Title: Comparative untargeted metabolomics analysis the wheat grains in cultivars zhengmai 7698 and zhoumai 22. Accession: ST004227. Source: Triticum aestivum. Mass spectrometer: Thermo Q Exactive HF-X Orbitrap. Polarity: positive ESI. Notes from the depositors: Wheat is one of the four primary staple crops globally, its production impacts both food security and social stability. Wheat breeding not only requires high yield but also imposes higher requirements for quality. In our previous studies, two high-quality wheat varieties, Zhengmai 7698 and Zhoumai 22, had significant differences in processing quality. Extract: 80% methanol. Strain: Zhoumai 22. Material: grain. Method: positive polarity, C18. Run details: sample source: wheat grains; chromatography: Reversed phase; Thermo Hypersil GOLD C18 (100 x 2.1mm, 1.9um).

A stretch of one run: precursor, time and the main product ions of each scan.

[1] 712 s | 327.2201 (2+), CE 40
56.9656 = 1698,
84.9602 = 1608,
215.1330 = 1553,
232.9282 = 1224,
248.9010 = 1147,
295.1944 = 2327,
312.8976 = 1095,
313.2047 = 10000,
327.2210 = 1174,
331.2155 = 3516

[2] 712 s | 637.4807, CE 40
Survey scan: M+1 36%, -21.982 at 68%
81.9564 = 243,
158.9275 = 464,
214.9185 = 602,
216.0595 = 2029,
232.9284 = 953,
300.9453 = 295,
300.9796 = 546,
315.0821 = 238,
488.2396 = 291,
637.4801 = 10000

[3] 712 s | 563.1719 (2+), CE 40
84.9602 = 5825,
158.9282 = 4441,
186.9227 = 4905,
214.9183 = 6528,
232.9284 = 10000,
250.9385 = 4333,
300.9807 = 3381,
319.1941 = 2793,
540.1660 = 3950,
563.1707 = 9663

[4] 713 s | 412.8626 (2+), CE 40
84.9603 = 4818,
158.9279 = 3985,
214.9182 = 3892,
232.9285 = 10000,
236.9218 = 5362,
250.9384 = 4672,
282.9052 = 7505,
319.1945 = 3713,
339.2206 = 5066,
366.8774 = 4439

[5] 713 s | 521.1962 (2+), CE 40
84.9602 = 1165,
214.6637 = 1707,
232.9281 = 1940,
319.1943 = 1931,
337.2052 = 1248,
456.1805 = 830,
498.1936 = 3467,
498.6954 = 1233,
507.1986 = 10000,
507.6993 = 3809

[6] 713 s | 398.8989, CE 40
56.9655 = 1932,
84.9602 = 1065,
86.0969 = 4868,
124.9999 = 1830,
163.0155 = 1801,
232.9284 = 1426,
313.2051 = 1022,
319.1943 = 10000,
320.1972 = 1708,
337.2048 = 6772

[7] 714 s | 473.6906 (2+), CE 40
84.9602 = 3279,
158.9276 = 2849,
186.9237 = 1976,
214.7676 = 3416,
214.9182 = 2786,
232.9283 = 5654,
350.2368 = 2157,
362.2370 = 5640,
473.6896 = 10000,
585.1450 = 7129

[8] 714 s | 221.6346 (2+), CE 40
58.0659 = 10000,
84.9603 = 5108,
90.9772 = 3987,
132.9287 = 4436,
160.9236 = 5682,
178.9342 = 3553,
188.9186 = 2733,
192.9112 = 2328,
206.9290 = 7608,
224.9395 = 4737

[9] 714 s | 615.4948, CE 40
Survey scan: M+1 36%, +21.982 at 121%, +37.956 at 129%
81.0707 = 486,
147.9902 = 337,
168.1022 = 481,
232.9279 = 516,
300.9798 = 2162,
615.4922 = 10000

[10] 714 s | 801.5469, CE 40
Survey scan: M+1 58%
81.0705 = 1355,
154.9642 = 978,
280.8056 = 854,
300.9451 = 1700,
300.9846 = 1721,
370.0160 = 873,
475.3961 = 930,
521.3112 = 1190,
579.9454 = 954,
801.5471 = 10000

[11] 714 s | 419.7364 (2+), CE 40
84.9603 = 2754,
98.9758 = 2097,
158.9283 = 2159,
226.6039 = 1788,
232.9289 = 3625,
250.9382 = 1779,
300.9423 = 2239,
300.9858 = 2451,
396.7342 = 10000,
397.2390 = 4492

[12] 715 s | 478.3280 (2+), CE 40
86.0969 = 4277,
125.0000 = 1427,
158.9280 = 782,
163.0154 = 1710,
214.2866 = 1439,
232.9282 = 1458,
309.0888 = 836,
319.1939 = 772,
456.2167 = 7734,
478.3287 = 10000

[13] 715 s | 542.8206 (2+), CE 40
86.0969 = 2364,
104.1075 = 10000,
146.9819 = 2632,
213.5534 = 3576,
214.9182 = 4440,
232.9284 = 8853,
250.9386 = 2714,
474.8357 = 3438,
483.2491 = 5846,
492.8456 = 3732

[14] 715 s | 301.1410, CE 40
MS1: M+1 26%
84.9602 = 1852,
198.8547 = 1135,
218.0988 = 1060,
222.8996 = 551,
240.9104 = 620,
244.8595 = 771,
254.8447 = 1082,
272.8547 = 1465,
272.9040 = 570,
301.1409 = 10000

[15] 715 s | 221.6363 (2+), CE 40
58.0659 = 10000,
84.9603 = 4477,
90.9771 = 4431,
132.9286 = 4024,
160.9235 = 5119,
178.9342 = 2869,
188.9186 = 2772,
192.9114 = 1867,
206.9290 = 6705,
224.9394 = 4855

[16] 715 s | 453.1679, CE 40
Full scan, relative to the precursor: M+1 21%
84.9601 = 2534,
158.9282 = 1976,
206.9300 = 780,
214.9178 = 996,
215.9627 = 3955,
232.9286 = 3296,
250.9396 = 1460,
300.9530 = 876,
340.8809 = 864,
453.1660 = 10000

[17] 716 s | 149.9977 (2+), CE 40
84.9602 = 10000,
85.9635 = 5093,
86.9534 = 916,
88.9689 = 1929,
90.9482 = 693,
102.9481 = 1009,
104.9636 = 5391,
118.9792 = 1390,
122.9742 = 702,
136.9896 = 818

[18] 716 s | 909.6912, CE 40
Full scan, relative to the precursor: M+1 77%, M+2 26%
217.9056 = 2739,
217.9325 = 2338,
250.8386 = 764,
300.9769 = 1035,
439.1602 = 826,
488.4455 = 707,
603.3998 = 696,
676.7837 = 693,
696.2933 = 767,
909.6992 = 10000

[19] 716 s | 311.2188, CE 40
84.9602 = 2264,
190.8725 = 2438,
208.8831 = 7632,
226.8936 = 5835,
232.9286 = 1305,
236.8786 = 1973,
254.8885 = 1241,
264.8730 = 9795,
282.8834 = 3560,
311.2193 = 10000

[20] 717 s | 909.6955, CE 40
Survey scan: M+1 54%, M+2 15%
109.9194 = 767,
215.2284 = 6719,
215.2551 = 3372,
277.7471 = 815,
300.9790 = 1504,
453.3152 = 797,
464.1161 = 880,
909.7035 = 10000

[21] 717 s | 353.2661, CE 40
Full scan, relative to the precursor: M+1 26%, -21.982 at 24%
56.9656 = 2500,
84.9604 = 2866,
158.9286 = 1388,
214.9009 = 1328,
214.9268 = 3308,
300.9737 = 984,
321.2091 = 6157,
339.2194 = 10000,
340.2254 = 1189,
353.2683 = 9624

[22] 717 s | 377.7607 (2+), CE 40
84.9602 = 2651,
158.9277 = 3418,
186.9227 = 1797,
214.9178 = 1741,
232.9284 = 5239,
233.9316 = 3618,
250.9385 = 2095,
251.9422 = 1439,
363.8884 = 1312,
377.7607 = 10000

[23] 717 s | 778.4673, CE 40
136.9313 = 8086,
154.9416 = 7202,
172.9532 = 3381,
210.9678 = 5210,
216.8393 = 10000,
228.9787 = 3059,
319.1935 = 3833,
455.1878 = 5698,
473.1981 = 9966,
778.4642 = 5933

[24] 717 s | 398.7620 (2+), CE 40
56.9655 = 1932,
86.0969 = 4351,
163.0156 = 1803,
214.7418 = 2328,
232.9282 = 2087,
319.1944 = 10000,
337.2047 = 8120,
366.2321 = 1720,
478.3293 = 8853,
479.3339 = 2242

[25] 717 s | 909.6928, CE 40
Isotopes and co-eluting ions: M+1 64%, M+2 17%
276.8745 = 794,
300.9379 = 1753,
300.9797 = 4788,
709.8184 = 1804,
909.6978 = 10000

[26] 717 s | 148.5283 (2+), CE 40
54.9602 = 357,
62.4000 = 480,
82.0408 = 380,
84.9603 = 10000,
101.3325 = 372,
106.0438 = 359,
190.8018 = 358,
215.1479 = 3162,
215.1742 = 1429,
254.8519 = 406

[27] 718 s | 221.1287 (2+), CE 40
58.0659 = 2100,
84.9603 = 567,
90.9771 = 807,
132.9286 = 558,
160.9235 = 729,
178.9342 = 393,
188.9187 = 547,
206.9289 = 1082,
221.1285 = 10000,
224.9395 = 558

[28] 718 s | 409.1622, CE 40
84.9603 = 3831,
158.9279 = 5327,
186.9230 = 2015,
204.9334 = 1648,
214.9179 = 2905,
232.9284 = 10000,
250.9388 = 4446,
362.8858 = 3635,
380.8966 = 2457,
409.1622 = 7241

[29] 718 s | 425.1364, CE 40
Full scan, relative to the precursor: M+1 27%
84.9602 = 4731,
90.9771 = 3740,
158.9278 = 5562,
186.9226 = 2444,
204.9335 = 2412,
214.9178 = 3059,
216.1347 = 4788,
232.9284 = 10000,
250.9393 = 5098,
425.1369 = 9619

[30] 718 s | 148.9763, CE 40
62.3987 = 374,
62.4018 = 389,
66.3370 = 333,
78.7672 = 325,
84.9603 = 10000,
102.9706 = 376,
113.5659 = 405,
116.9994 = 314,
130.7401 = 352
